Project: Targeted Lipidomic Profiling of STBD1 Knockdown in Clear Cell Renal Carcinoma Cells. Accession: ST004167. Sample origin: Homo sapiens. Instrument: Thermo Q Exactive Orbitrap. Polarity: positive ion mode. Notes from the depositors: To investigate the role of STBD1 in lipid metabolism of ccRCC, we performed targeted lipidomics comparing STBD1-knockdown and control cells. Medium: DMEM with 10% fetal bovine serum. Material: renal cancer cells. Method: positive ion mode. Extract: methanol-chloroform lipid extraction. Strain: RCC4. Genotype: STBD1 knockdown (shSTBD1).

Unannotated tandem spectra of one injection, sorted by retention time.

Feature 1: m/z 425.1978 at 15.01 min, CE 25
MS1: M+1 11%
strong (>30%): 88.1125
medium (5-30%): 90.9771 102.1284 347.4152

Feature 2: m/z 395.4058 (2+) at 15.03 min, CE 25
strong (>30%): 386.8920 395.4057
medium (5-30%): 337.8505 387.3940 732.7441
weak (<5%): 97.4800 97.4855 123.0920 169.5907 227.7038 248.9718 338.3511 358.3621 361.0717 372.8784 522.5978

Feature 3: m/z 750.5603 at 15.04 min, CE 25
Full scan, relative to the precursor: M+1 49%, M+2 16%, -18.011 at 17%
strong (>30%): 88.1128
weak (<5%): 121.0458 229.9886 685.9136

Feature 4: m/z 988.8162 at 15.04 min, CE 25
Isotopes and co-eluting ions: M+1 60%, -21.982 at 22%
strong (>30%): 988.8156
medium (5-30%): 109.8693
weak (<5%): 154.0366 406.0940 449.7499 460.0257 561.4324

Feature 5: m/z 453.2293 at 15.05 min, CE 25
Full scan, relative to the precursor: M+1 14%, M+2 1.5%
strong (>30%): 102.1283
weak (<5%): 97.4796 97.4855 136.5427

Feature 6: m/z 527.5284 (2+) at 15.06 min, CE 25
strong (>30%): 322.3103 527.5280
medium (5-30%): 89.0606 97.4829 386.8933 732.7449
weak (<5%): 83.7365 84.0650 85.9134 86.3664 103.4359 132.1928 136.0790 182.0373 299.5920 327.4456 395.4037 413.3352 464.5946 522.7899 733.7455

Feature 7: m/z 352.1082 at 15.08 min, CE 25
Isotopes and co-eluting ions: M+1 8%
strong (>30%): 102.1283
weak (<5%): 88.9351 229.8921 245.0542 322.6547 349.0609

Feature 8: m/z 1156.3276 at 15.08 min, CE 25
strong (>30%): 92.9392 346.7264 471.2141 653.9242 728.4919 739.6757

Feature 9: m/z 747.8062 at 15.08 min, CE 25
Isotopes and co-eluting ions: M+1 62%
strong (>30%): 226.2165 747.8066
medium (5-30%): 83.0895 522.5978
weak (<5%): 83.0840 184.0735 186.9553 548.6151

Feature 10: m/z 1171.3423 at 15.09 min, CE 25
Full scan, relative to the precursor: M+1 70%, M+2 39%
strong (>30%): 170.7931 229.9262 250.8338 453.1539 624.2417 692.9577 885.4752

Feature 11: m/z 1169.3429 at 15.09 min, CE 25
strong (>30%): 112.0083 305.3261 378.8523 541.6457 575.5840 1101.1304

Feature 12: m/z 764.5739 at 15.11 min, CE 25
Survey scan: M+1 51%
strong (>30%): 102.1283

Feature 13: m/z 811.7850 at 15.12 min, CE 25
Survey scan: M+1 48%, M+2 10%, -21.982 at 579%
strong (>30%): 811.7853
weak (<5%): 98.9912 146.9832 181.0677 308.8617 382.4702 448.0198 458.4689 475.4536 514.7652

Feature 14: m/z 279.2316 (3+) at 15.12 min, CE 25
strong (>30%): 80.9486 279.2319
medium (5-30%): 78.2848 81.0705 83.0865 90.9771 95.0862 97.4808 97.4865 109.1013 110.5605 121.1019 135.0803 135.1175 141.1274 149.0238 243.2114 261.2213 263.3276 454.0260

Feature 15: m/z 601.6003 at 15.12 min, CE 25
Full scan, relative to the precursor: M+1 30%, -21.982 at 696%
strong (>30%): 81.0705 95.0861 601.5991
medium (5-30%): 83.0861 109.1013 121.1015 133.0865 263.2386 480.7468

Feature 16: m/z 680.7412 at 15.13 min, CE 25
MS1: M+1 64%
strong (>30%): 662.6824
medium (5-30%): 81.0708 102.1282 266.2842 284.2951 294.3136 312.3259 368.3881 396.4190 578.9504 644.6725
weak (<5%): 123.8428 143.9223 145.8963 246.2670 302.3044 330.3379 549.6159 566.6437 578.7528

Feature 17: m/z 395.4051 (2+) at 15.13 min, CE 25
strong (>30%): 386.8920 395.4055
medium (5-30%): 337.8502 387.3937 732.7441
weak (<5%): 97.4813 123.0919 338.3508 522.5986 715.7145

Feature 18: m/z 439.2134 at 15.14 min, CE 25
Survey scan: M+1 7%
strong (>30%): 88.1127 102.1283
medium (5-30%): 90.2154 97.4814 106.5844 188.2613 283.9429 298.5342

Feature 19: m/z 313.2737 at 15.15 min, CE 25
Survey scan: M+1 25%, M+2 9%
strong (>30%): 85.1015 95.0859 97.1014 109.1013 313.2725
medium (5-30%): 81.0697 105.9171

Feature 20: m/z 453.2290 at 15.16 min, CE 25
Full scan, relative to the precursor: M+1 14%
strong (>30%): 102.1283
weak (<5%): 97.4831 193.5459 200.3697

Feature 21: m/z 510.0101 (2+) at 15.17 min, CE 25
strong (>30%): 510.0099
medium (5-30%): 304.2995
weak (<5%): 97.4783 97.4845 109.9087 120.4983 123.0921 194.1295 277.8425 337.8486 422.4174 426.3376 522.5974 715.7217 722.1669 909.5779

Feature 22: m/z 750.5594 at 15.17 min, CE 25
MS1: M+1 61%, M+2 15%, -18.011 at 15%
strong (>30%): 88.1127
weak (<5%): 216.9225 593.6378 612.9051

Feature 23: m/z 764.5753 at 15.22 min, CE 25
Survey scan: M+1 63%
strong (>30%): 102.1283

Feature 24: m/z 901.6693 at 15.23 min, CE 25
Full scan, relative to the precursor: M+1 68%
strong (>30%): 184.0737 901.6649
medium (5-30%): 185.0767
weak (<5%): 152.8474 221.0425 460.9089 898.4352

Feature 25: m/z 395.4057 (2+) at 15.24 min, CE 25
strong (>30%): 386.8920 395.4057
medium (5-30%): 337.8490 387.3936
weak (<5%): 97.4787 97.4840 123.0920 338.3509 358.3651 372.8761 522.5955 715.7104 732.7405

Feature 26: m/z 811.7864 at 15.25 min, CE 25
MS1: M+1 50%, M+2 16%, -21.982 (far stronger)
strong (>30%): 811.7861
weak (<5%): 87.0443 94.8804 112.9631 148.9517 175.2001 184.0734 421.0194 513.7151 755.5535

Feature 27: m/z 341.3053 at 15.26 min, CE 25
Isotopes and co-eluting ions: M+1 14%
strong (>30%): 95.0862 341.3031

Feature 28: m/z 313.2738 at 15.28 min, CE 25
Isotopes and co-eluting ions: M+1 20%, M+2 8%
strong (>30%): 81.0706 83.0862 95.0861 313.2712
medium (5-30%): 102.1357 121.1016 134.8806 264.0538 271.2275 307.7208

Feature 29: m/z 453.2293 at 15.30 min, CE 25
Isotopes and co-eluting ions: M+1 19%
strong (>30%): 102.1283

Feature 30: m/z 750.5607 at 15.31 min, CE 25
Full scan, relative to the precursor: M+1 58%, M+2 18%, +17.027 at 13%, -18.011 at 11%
strong (>30%): 88.1128
medium (5-30%): 451.4157 715.6549
weak (<5%): 125.1080 172.1700 339.2899 444.8026
